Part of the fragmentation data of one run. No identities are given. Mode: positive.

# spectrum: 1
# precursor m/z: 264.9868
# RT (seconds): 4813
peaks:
221.993	91
222.977	999
223.978	242
247.243	75
264.987	767
END

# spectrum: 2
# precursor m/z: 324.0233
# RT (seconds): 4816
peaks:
222.977	180
264.004	460
264.987	999
END

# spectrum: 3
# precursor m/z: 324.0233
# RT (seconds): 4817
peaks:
179.017	197
180.056	172
239.086	249
263.151	269
264.031	999
265.028	579
266.061	255
305.246	911
306.267	869
307.224	375
END

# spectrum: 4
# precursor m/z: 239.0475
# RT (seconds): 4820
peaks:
116.968	435
117.971	178
138.001	383
162.001	183
179.027	598
180.995	261
182.154	104
195.036	418
196.040	999
197.041	554
END

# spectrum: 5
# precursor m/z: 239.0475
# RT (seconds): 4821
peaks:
132.990	83
178.976	999
181.106	71
182.060	83
193.159	61
194.996	306
195.981	618
196.953	473
221.127	446
222.130	92
END

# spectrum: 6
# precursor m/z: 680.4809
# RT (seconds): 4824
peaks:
187.025	519
207.136	568
213.127	490
319.031	648
463.424	525
606.387	999
608.885	610
622.309	528
636.511	549
667.197	504
END

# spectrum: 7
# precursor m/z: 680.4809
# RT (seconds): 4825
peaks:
595.379	257
620.527	356
621.452	248
622.226	185
623.051	272
624.331	457
645.563	116
661.956	328
662.579	999
663.522	530
END

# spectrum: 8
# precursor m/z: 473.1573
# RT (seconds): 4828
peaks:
104.992	94
116.968	177
195.036	999
209.078	56
237.083	260
296.942	108
305.094	65
361.158	555
363.171	48
417.219	747
END

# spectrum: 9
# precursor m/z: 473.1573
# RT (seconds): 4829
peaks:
194.914	58
237.010	999
391.162	58
413.288	126
415.204	157
416.161	70
417.257	844
454.508	72
455.423	249
456.235	112
END

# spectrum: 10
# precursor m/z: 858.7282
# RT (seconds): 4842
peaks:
183.992	999
575.044	95
773.539	111
774.328	68
798.818	123
799.883	152
800.967	141
840.272	80
841.057	360
841.827	113
END

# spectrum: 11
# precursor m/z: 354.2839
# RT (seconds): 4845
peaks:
103.012	999
175.071	451
294.114	68
295.040	50
296.124	66
336.238	245
337.248	289
END

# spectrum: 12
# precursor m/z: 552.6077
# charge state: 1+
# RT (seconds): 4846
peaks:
352.419	82
467.181	99
470.434	150
492.350	154
493.275	163
494.261	167
495.198	140
496.338	549
534.581	806
535.589	999
END

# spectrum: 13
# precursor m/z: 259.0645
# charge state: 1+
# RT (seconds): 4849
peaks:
157.022	318
185.222	213
198.163	152
199.153	582
201.137	181
214.138	158
217.043	959
240.207	247
241.164	999
242.233	268
END

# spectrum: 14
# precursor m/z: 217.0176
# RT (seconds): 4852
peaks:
59.018	89
111.076	49
115.059	67
155.087	375
157.057	999
158.009	110
173.141	467
175.103	112
189.121	66
199.167	407
END

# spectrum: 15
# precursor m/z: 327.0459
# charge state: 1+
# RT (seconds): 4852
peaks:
98.984	109
153.070	97
223.995	461
224.979	999
233.036	118
249.975	146
251.047	66
266.006	92
266.987	856
267.012	149
END

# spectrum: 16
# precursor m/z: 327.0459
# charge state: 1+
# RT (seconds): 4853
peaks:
133.087	61
182.966	62
197.142	91
245.085	67
250.931	267
253.212	85
267.075	999
308.203	79
309.257	252
310.273	94
END

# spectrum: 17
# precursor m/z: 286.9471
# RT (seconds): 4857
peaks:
104.992	999
177.068	209
END

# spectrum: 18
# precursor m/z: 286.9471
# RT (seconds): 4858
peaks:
104.911	999
177.082	155
204.932	245
226.286	122
227.172	254
228.948	159
244.240	101
245.174	117
268.222	126
269.242	622
END

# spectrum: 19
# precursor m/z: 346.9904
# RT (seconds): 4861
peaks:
151.116	156
186.928	147
259.186	147
287.176	310
289.029	209
303.232	130
304.961	261
328.381	236
329.355	999
330.310	230
END

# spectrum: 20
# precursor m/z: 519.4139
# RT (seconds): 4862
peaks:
405.269	96
435.052	118
445.404	103
459.402	414
460.489	128
461.214	272
462.371	114
483.343	105
501.432	999
502.352	288
END

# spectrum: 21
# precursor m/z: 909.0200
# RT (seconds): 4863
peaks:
607.566	200
625.613	165
627.659	209
823.662	160
824.620	256
848.699	149
849.714	451
850.878	999
890.789	153
891.807	208
END

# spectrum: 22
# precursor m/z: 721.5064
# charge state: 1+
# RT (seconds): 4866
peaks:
144.849	41
167.008	47
184.073	999
185.076	106
212.172	46
273.067	48
316.907	51
395.906	50
400.994	96
END

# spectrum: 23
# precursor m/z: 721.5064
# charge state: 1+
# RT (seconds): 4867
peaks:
184.033	319
597.589	147
636.271	218
637.194	299
639.488	153
661.431	622
663.519	244
702.821	293
703.716	999
704.661	144
END

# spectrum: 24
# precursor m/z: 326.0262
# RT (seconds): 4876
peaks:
264.995	75
265.980	999
266.966	324
268.142	74
290.136	57
291.228	41
307.245	186
308.252	351
309.223	165
END

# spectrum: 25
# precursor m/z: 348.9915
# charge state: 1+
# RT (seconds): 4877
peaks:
203.112	97
261.197	97
266.970	250
273.056	81
277.235	89
289.205	312
291.075	210
305.243	114
331.224	999
332.331	106
END

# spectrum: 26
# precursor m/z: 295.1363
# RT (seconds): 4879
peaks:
123.093	83
179.057	127
195.123	73
207.136	119
235.086	323
237.147	397
249.211	98
259.199	138
277.197	999
278.242	131
END

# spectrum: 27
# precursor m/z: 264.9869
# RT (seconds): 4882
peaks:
221.993	75
222.977	999
223.979	255
247.242	67
264.987	825
END

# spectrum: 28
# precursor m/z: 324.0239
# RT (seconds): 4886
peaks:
222.977	173
264.004	425
264.987	999
END

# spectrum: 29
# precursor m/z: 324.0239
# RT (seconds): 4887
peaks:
179.034	117
180.077	138
239.108	143
263.281	185
264.075	706
265.119	584
266.199	189
305.336	565
306.230	999
307.175	290
END

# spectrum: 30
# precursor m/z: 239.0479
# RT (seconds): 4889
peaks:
116.968	421
117.971	187
138.001	274
162.001	153
179.027	489
180.995	206
182.154	90
195.036	420
196.040	999
197.041	452
END

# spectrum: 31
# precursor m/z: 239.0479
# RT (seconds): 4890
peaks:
133.072	61
178.058	58
179.013	999
182.135	112
193.200	63
195.065	267
196.038	596
197.013	506
221.166	489
222.255	126
END

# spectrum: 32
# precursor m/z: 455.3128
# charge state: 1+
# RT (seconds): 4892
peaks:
315.192	32
329.187	33
371.058	47
372.922	42
395.145	75
397.161	39
419.285	27
437.325	142
438.377	31
455.309	999
END

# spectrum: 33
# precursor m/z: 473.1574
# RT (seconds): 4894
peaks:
103.076	70
104.992	69
116.968	102
195.036	821
195.099	50
217.017	48
237.083	499
296.943	73
361.158	331
417.219	999
END

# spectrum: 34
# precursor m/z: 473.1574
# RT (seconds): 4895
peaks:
195.112	77
237.082	999
388.087	71
391.171	90
399.257	71
413.211	174
415.258	131
417.302	822
455.407	273
456.373	110
END

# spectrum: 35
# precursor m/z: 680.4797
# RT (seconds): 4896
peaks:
595.282	447
620.539	521
621.642	263
622.706	326
623.497	234
624.462	509
645.638	176
661.981	201
662.631	999
663.528	597
END

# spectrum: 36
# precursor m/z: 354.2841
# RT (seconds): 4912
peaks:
102.978	999
175.039	492
294.164	40
295.118	41
312.142	41
336.237	218
337.187	325
END

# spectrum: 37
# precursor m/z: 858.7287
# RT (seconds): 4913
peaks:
184.011	999
773.041	64
773.646	111
774.470	65
777.232	72
797.828	66
798.879	222
801.168	172
840.979	296
841.851	186
END

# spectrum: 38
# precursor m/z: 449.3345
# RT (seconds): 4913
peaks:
109.101	515
146.138	373
147.181	392
149.023	999
179.027	989
224.980	477
239.006	353
272.833	381
431.356	326
431.399	663
END

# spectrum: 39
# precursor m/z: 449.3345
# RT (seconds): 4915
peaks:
141.022	169
142.088	156
290.142	196
291.176	234
309.267	110
367.210	154
389.165	374
391.164	261
431.342	999
432.355	148
END

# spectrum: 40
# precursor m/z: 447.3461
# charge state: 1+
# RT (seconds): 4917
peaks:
85.056	292
99.046	224
141.058	904
148.966	81
289.101	999
307.177	394
429.447	73
END

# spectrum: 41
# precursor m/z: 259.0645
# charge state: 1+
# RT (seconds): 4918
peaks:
156.968	231
175.082	236
177.054	274
184.948	179
199.095	390
215.041	190
216.962	999
240.265	159
241.062	631
242.153	340
END

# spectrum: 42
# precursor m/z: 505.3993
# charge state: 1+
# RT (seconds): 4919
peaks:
421.161	151
423.041	212
445.267	432
446.293	135
447.321	306
461.409	86
469.490	132
487.443	999
488.395	312
497.006	423
END

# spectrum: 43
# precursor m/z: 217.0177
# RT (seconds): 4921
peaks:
58.993	180
115.116	74
135.005	50
155.026	346
156.967	999
158.001	75
173.075	405
175.053	84
176.072	93
199.023	284
END

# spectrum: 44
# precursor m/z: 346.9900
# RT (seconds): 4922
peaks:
102.865	164
104.992	999
119.837	210
130.961	213
180.204	181
184.019	195
286.980	473
311.378	212
318.921	192
END

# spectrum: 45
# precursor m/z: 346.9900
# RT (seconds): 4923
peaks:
259.143	161
262.210	112
265.083	195
287.190	399
289.191	156
301.352	121
305.243	181
328.399	151
329.235	999
330.280	132
END

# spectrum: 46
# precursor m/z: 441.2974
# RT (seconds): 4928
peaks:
309.298	238
315.334	298
353.283	275
359.260	325
367.339	323
381.261	749
383.358	383
405.467	242
423.378	999
424.421	302
END

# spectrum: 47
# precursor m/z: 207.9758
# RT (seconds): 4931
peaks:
111.047	160
137.925	174
161.072	136
165.093	563
166.084	999
166.978	505
179.120	147
180.204	735
190.117	966
191.152	396
END

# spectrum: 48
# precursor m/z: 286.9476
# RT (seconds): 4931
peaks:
104.992	999
177.068	147
END

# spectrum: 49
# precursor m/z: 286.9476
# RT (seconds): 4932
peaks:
104.917	999
176.983	79
204.988	144
227.202	215
229.034	276
243.986	108
245.131	91
246.084	79
268.173	208
269.192	402
END

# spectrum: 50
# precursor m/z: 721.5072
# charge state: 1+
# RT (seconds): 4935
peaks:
184.073	999
185.077	139
213.132	52
221.952	54
223.948	52
292.014	57
400.999	91
443.700	48
493.672	54
550.558	56
END

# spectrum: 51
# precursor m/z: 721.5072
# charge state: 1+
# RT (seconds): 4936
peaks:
184.090	270
636.177	394
637.061	215
639.443	280
661.501	999
662.673	220
663.662	404
703.086	256
703.778	818
704.708	249
END

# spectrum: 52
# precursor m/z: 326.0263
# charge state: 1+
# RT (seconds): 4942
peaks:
98.984	101
223.995	284
224.979	595
233.036	48
249.975	159
266.006	105
266.987	999
267.010	261
267.994	60
END

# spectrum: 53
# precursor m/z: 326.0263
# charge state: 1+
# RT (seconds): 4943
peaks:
137.015	66
197.131	95
245.097	70
250.967	259
253.178	58
265.827	74
266.972	999
285.074	97
308.278	60
309.178	285
END

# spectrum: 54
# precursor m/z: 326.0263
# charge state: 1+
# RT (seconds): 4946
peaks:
244.194	45
250.185	46
265.127	79
265.988	999
267.006	373
268.086	105
280.237	45
307.252	185
308.254	431
309.232	116
END

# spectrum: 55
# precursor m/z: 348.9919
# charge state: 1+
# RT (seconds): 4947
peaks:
195.202	97
266.989	281
287.273	120
289.067	217
291.217	162
303.231	145
305.124	180
330.242	119
331.356	999
332.392	206
END

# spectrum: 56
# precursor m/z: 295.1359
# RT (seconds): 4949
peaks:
179.089	136
207.121	82
235.167	207
237.057	232
239.095	65
249.233	64
253.113	73
259.246	100
277.097	999
278.180	114
END

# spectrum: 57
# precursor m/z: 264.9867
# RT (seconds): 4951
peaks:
221.993	77
222.977	999
223.978	252
247.242	69
264.987	812
END

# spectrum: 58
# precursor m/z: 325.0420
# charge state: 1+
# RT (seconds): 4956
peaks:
181.001	106
193.029	107
237.195	97
264.974	999
265.978	231
266.997	157
289.214	104
306.240	184
307.200	764
308.320	92
END

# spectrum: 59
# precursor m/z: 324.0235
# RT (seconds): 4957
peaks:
179.959	129
239.059	196
263.160	239
264.057	904
265.029	799
266.060	252
282.203	132
305.243	724
306.235	999
307.114	311
END

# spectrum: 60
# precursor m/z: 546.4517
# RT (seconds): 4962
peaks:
447.372	291
461.287	112
486.312	197
487.318	143
488.225	185
489.177	65
490.529	64
528.523	327
529.389	999
538.133	78
END

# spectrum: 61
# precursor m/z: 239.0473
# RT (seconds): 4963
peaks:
116.968	556
117.971	253
138.001	340
162.001	179
179.027	391
180.995	231
182.154	120
195.036	446
196.040	999
197.041	441
END

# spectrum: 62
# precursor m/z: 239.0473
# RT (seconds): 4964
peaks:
133.102	70
178.972	999
181.059	52
182.154	93
193.133	73
195.073	279
195.978	735
197.058	547
221.136	439
222.173	79
END

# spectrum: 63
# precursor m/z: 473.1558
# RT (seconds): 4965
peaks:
104.992	95
109.100	57
116.968	193
123.040	56
195.036	999
237.083	226
296.943	86
305.093	131
361.157	596
417.219	585
END

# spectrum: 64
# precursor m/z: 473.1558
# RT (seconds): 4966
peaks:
195.048	65
237.056	999
388.172	61
391.123	52
413.313	117
415.241	118
417.268	629
454.661	123
455.388	320
456.297	88
END

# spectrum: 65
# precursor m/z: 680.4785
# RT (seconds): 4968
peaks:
595.280	371
620.403	389
621.388	240
622.431	289
623.446	194
624.551	298
645.418	138
661.994	193
662.597	999
663.506	537
END

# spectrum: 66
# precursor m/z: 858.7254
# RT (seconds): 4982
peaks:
184.033	999
575.105	94
602.422	76
773.465	93
774.281	104
798.276	72
799.219	266
800.605	172
840.821	287
841.766	288
END

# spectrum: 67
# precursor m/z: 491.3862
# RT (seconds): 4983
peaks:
403.426	99
406.107	103
409.005	217
417.331	125
431.215	420
432.353	98
433.280	174
447.367	81
473.399	999
474.331	268
END

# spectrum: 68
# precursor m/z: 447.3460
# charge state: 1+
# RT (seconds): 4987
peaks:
85.006	284
99.007	239
141.005	963
149.001	81
289.062	999
307.139	411
429.322	81
431.138	47
END

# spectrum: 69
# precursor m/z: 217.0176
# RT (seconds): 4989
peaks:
59.053	82
129.103	102
155.081	517
157.079	999
173.059	452
175.125	107
175.984	84
189.200	78
199.031	657
199.978	75
END

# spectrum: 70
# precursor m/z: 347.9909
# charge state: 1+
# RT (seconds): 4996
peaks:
262.841	177
288.107	113
289.161	302
290.018	131
292.219	128
302.263	122
306.165	153
329.298	497
330.219	999
331.268	453
END

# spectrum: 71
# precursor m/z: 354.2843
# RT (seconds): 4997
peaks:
103.044	999
175.081	549
267.113	41
272.168	46
294.272	59
295.144	51
296.194	55
336.295	235
337.268	294
END

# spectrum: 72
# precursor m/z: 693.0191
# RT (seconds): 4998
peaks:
608.297	48
611.222	80
630.174	43
632.786	188
633.660	170
634.951	999
635.676	58
636.981	46
674.660	306
675.627	339
END

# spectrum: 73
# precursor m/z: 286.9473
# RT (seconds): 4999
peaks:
104.992	999
177.068	295
END

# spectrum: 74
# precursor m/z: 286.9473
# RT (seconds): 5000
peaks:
104.926	999
177.021	117
204.995	208
225.233	116
227.072	237
228.990	258
245.160	111
268.325	113
269.268	412
270.167	86
END

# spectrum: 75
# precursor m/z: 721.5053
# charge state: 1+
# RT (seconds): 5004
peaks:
93.054	50
113.885	52
125.000	59
184.074	999
185.078	118
255.218	51
280.872	55
334.897	55
370.906	57
400.999	132
END

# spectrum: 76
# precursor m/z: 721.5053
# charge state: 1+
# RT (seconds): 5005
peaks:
184.021	279
469.414	217
636.260	380
637.203	256
639.305	264
661.451	859
663.459	417
678.380	174
703.628	999
704.477	301
END

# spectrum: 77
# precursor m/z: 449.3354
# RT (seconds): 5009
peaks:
141.078	227
142.103	194
290.238	194
291.130	203
367.179	150
389.235	469
391.192	198
413.334	147
431.411	999
432.349	202
END

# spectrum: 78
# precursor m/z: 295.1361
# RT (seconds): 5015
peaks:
137.089	78
179.009	158
221.160	79
235.116	280
237.042	343
252.954	112
259.190	81
267.310	86
277.129	999
278.171	134
END

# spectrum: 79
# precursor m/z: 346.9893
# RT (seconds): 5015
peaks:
104.992	999
195.162	178
208.176	152
218.178	142
247.044	168
259.966	158
286.978	259
312.901	173
319.299	236
329.168	183
END

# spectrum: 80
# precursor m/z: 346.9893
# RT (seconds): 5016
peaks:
186.952	149
261.976	166
287.131	347
289.110	305
291.233	145
305.081	196
319.301	170
328.257	191
329.351	999
330.198	209
END

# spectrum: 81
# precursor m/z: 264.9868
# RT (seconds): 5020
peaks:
221.993	73
222.977	999
223.979	292
247.243	66
264.987	799
END

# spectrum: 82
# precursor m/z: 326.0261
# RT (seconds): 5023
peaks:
191.147	46
265.104	136
266.003	999
267.026	316
282.115	46
290.312	55
291.200	45
307.239	296
308.197	404
309.279	91
END

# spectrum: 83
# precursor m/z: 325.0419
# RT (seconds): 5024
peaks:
237.093	100
243.003	88
251.163	101
265.008	999
265.959	338
267.025	224
279.243	175
289.240	99
306.254	202
307.224	813
END

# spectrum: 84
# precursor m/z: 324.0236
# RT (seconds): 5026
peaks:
179.987	182
235.187	186
239.130	306
263.246	351
264.020	912
264.980	877
266.099	190
305.221	594
306.290	999
307.270	335
END

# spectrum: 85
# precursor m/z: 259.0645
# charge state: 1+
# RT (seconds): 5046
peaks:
156.914	485
177.005	206
185.059	215
199.171	383
203.164	204
213.204	182
217.016	999
240.264	299
241.173	863
242.126	205
END

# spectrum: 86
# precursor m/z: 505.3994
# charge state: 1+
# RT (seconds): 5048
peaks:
417.483	84
423.172	155
443.469	73
445.195	306
447.227	150
487.456	659
488.417	135
496.739	205
497.459	79
505.402	999
END

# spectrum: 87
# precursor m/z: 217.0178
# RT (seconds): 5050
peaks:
59.065	57
115.058	99
142.848	41
155.029	380
155.982	40
157.038	999
157.951	68
173.058	310
175.155	85
199.154	519
END

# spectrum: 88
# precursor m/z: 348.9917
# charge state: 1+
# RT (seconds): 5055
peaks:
261.074	247
266.991	196
289.190	440
290.187	79
291.146	322
303.264	145
307.236	77
313.260	157
330.258	128
331.230	999
END

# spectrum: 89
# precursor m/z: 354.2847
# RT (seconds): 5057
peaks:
103.005	999
175.094	581
294.168	58
295.204	54
336.362	206
337.347	331
END

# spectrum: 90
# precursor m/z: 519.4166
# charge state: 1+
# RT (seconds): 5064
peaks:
431.454	130
434.130	187
437.263	125
459.231	283
460.210	112
461.345	375
475.434	116
483.444	156
501.536	999
502.366	244
END

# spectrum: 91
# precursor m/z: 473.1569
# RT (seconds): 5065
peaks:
103.075	104
104.993	82
195.036	766
237.083	472
296.941	83
320.970	66
361.158	266
373.113	43
417.219	999
END

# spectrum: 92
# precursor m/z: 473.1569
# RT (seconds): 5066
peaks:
195.065	86
237.018	999
383.893	53
388.182	69
391.016	63
413.286	141
415.246	116
417.268	770
455.344	247
456.305	66
END

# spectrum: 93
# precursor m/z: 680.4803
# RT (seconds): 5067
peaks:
595.203	284
596.185	122
606.561	99
620.661	393
621.804	204
622.610	173
623.358	263
624.483	411
662.506	999
663.527	553
END

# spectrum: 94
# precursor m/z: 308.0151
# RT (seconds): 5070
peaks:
178.059	219
248.168	183
249.181	117
250.273	125
266.158	152
267.056	594
273.244	130
289.198	318
290.180	999
291.209	257
END

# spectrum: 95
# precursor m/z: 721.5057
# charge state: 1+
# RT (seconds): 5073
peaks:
99.117	48
139.139	50
184.074	999
185.078	87
194.936	47
262.223	54
297.726	53
353.352	50
401.001	104
403.393	52
END

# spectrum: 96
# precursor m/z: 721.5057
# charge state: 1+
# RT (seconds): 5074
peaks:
183.993	259
597.601	231
636.423	247
660.617	286
661.546	598
663.427	393
685.461	260
702.854	239
703.779	999
704.765	373
END

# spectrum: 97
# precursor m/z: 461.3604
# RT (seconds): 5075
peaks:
104.060	63
149.023	999
195.100	94
200.115	62
213.879	71
255.122	121
269.134	107
329.198	74
341.332	56
401.253	89
END

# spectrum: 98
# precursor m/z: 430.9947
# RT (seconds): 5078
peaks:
98.984	999
104.992	607
208.954	377
210.951	219
311.295	612
312.298	102
316.926	58
320.919	60
343.016	66
361.025	79
END

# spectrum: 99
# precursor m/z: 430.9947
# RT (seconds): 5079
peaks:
105.003	345
237.049	263
311.273	887
318.919	566
320.885	999
342.959	331
348.878	414
371.161	323
373.073	308
413.292	811
END

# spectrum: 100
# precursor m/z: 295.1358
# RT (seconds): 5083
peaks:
177.102	109
179.035	141
207.066	104
221.099	101
235.079	228
237.028	276
249.112	121
259.129	124
277.190	999
278.050	193
END

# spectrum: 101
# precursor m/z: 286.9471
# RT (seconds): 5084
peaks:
104.992	999
177.068	151
END

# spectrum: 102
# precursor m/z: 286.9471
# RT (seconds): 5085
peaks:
104.926	999
155.046	90
177.138	114
205.075	243
226.273	117
227.150	172
229.082	246
268.220	210
269.213	441
270.240	139
END

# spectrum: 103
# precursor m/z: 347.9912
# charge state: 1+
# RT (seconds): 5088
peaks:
287.187	234
288.104	528
289.174	269
290.100	164
303.282	142
304.267	180
306.062	201
329.239	211
330.257	999
331.291	375
END

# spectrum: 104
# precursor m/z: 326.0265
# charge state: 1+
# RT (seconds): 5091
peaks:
223.979	75
224.979	326
266.006	425
266.990	999
END

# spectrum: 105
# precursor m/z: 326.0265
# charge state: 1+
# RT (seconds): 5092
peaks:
181.125	46
265.182	86
265.997	999
266.992	357
268.151	52
284.232	52
291.279	47
307.178	278
308.276	347
309.284	114
END

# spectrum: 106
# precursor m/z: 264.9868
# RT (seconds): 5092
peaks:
221.993	81
222.977	999
223.979	280
247.243	74
264.987	807
END

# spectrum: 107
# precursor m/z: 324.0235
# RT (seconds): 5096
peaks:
180.051	150
236.180	150
239.021	288
264.001	827
264.991	699
266.119	235
280.175	146
305.232	796
306.229	999
307.191	359
END

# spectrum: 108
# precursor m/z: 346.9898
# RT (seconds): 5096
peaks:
104.992	999
125.956	186
135.118	218
177.012	295
187.976	178
190.180	192
214.864	187
286.983	242
329.171	303
END

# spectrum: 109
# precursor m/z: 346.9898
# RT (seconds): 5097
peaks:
187.154	113
264.961	292
287.235	303
289.182	230
301.209	124
303.225	144
305.263	119
319.371	183
329.278	999
338.651	118
END

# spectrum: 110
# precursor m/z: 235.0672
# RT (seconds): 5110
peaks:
108.927	134
114.952	484
116.968	72
128.968	136
130.984	71
132.963	661
156.999	737
179.107	386
188.143	144
193.021	999
END

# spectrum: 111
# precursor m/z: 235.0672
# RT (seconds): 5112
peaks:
175.096	109
179.141	61
189.144	64
192.967	999
193.937	50
207.144	51
217.154	427
END

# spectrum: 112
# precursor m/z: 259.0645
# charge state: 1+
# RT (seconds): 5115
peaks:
156.971	345
175.220	93
177.041	219
185.158	77
199.141	330
201.093	77
216.992	999
240.266	137
241.146	630
242.212	226
END

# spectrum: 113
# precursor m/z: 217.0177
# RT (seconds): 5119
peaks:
115.013	84
129.030	85
155.064	308
157.082	999
158.059	99
173.136	324
175.176	75
181.082	89
199.175	640
200.068	45
END

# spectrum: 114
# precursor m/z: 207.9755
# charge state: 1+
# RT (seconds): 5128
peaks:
124.984	266
148.059	596
148.977	400
151.115	291
165.159	527
165.992	556
180.156	552
189.169	385
190.080	999
191.064	608
END

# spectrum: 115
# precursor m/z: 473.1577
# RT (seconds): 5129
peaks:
103.075	93
104.992	91
123.042	51
195.036	704
211.095	52
237.083	548
296.940	79
320.963	47
361.157	338
417.219	999
END

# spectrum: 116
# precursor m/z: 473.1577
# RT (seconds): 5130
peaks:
195.073	89
237.054	999
385.322	79
391.106	87
413.193	219
415.242	93
417.285	903
454.540	95
455.407	322
456.363	93
END

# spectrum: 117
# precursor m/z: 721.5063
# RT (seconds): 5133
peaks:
165.023	56
184.073	999
185.078	97
387.959	65
400.998	176
471.573	65
517.989	61
549.213	60
605.356	68
648.562	62
END

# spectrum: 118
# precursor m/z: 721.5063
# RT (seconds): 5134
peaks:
184.007	412
597.650	251
636.423	276
637.286	272
661.385	717
662.211	245
663.496	436
702.857	312
703.727	999
704.696	307
END

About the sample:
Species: Homo sapiens
Mass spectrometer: LTQ Orbitrap Velos
Preparation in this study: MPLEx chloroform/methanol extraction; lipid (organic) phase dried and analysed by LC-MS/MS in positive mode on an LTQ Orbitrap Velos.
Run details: treatment: mock infection; method: lipidomics, positive mode; time: 12 hours; material: Calu-3 2B4 cells
Title: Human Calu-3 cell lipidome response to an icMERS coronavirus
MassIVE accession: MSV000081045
